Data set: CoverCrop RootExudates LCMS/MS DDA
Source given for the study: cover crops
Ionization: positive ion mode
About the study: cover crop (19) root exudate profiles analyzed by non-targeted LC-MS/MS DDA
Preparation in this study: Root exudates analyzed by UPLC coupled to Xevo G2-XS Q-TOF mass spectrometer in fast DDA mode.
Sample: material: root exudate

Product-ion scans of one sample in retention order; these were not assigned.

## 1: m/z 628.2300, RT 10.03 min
519.2879 (21), 519.2739 (28), 518.2703 (88), 517.2911 (28), 516.2952 (100), 516.2782 (66), 371.1601 (21), 371.1463 (24), 308.3358 (27), 303.1272 (18), 279.9527 (41), 268.3077 (43), 268.2958 (77), 253.1103 (33)

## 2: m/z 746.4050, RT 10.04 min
746.4066 (100), 725.9360 (6), 689.3246 (8), 687.3341 (5), 664.9866 (11), 649.2766 (6), 634.6580 (5), 579.3149 (5), 451.5469 (15), 291.2049 (7), 267.1651 (9), 250.0819 (8), 204.0851 (6), 133.0911 (14)

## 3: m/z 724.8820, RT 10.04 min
707.7241 (36), 707.3560 (38), 685.3519 (59), 683.4216 (100), 638.3729 (71), 620.7228 (38), 615.8535 (35), 615.6764 (64), 605.5530 (35), 587.0088 (45), 421.1352 (48), 210.0879 (65), 162.0592 (42), 72.0237 (47)

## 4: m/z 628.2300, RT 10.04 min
561.0851 (28), 527.3055 (26), 518.2762 (83), 517.2917 (41), 516.2859 (79), 516.1016 (32), 487.2061 (32), 431.1237 (26), 411.1693 (27), 268.3159 (36), 268.2984 (100), 268.2872 (39), 238.1725 (31), 142.1226 (33)

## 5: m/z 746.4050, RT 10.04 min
741.3859 (32), 706.3566 (98), 633.9673 (35), 619.3286 (44), 573.2811 (49), 569.7949 (39), 560.3109 (44), 371.1820 (37), 360.3174 (32), 335.1655 (38), 229.2038 (33), 227.2075 (52), 227.1973 (58), 74.1045 (100)

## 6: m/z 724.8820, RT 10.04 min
724.8866 (100), 644.3911 (22), 637.3734 (31), 611.3815 (25), 558.9609 (80), 544.2531 (25), 523.1682 (39), 515.1058 (73), 469.2594 (97), 455.0845 (23), 371.1603 (51), 360.8944 (24), 352.2283 (22), 208.9438 (24)

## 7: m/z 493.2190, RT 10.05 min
484.7964 (7), 475.3184 (8), 422.2347 (20), 422.2134 (15), 421.2314 (100), 421.2142 (28), 404.2981 (8), 366.1501 (7), 365.1614 (15), 365.1459 (34), 363.1961 (14), 333.1044 (7), 173.1030 (8), 167.1283 (8)

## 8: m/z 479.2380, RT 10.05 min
479.2399 (5), 461.3647 (9), 441.3141 (5), 439.2707 (20), 439.2508 (100), 439.2362 (35), 435.2533 (5), 383.1813 (6), 242.1712 (5), 208.1190 (23), 208.1081 (12), 187.0490 (5), 187.0257 (6), 177.0900 (6)

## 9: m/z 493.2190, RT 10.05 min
445.0659 (5), 422.2256 (18), 421.4335 (5), 421.2220 (100), 411.1984 (10), 407.9315 (6), 405.3144 (6), 381.7327 (8), 365.1454 (22), 349.2259 (7), 349.2047 (22), 349.0296 (5), 228.1307 (5), 181.0927 (5)

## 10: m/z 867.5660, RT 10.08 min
867.5774 (100), 826.2403 (3), 771.9359 (4), 670.0172 (3), 597.8076 (3), 566.1902 (3), 547.3250 (3), 487.0209 (3), 452.1539 (3), 443.1982 (2), 371.1543 (3), 361.3043 (2), 305.1657 (3), 270.1030 (5)

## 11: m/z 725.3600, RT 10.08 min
716.9445 (55), 708.4765 (45), 685.3790 (100), 684.4642 (95), 602.9766 (66), 451.1928 (73), 439.2289 (46), 411.2104 (55), 392.1117 (43), 391.2052 (86), 316.9534 (55), 259.2094 (41), 210.1003 (56), 210.0881 (88)

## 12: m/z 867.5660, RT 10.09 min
867.5714 (100), 851.4427 (6), 797.3088 (7), 761.7302 (6), 752.3605 (6), 740.6943 (6), 720.8392 (6), 625.3128 (12), 545.2588 (9), 543.9336 (5), 537.2598 (6), 493.7278 (6), 404.1170 (7), 206.8998 (5)
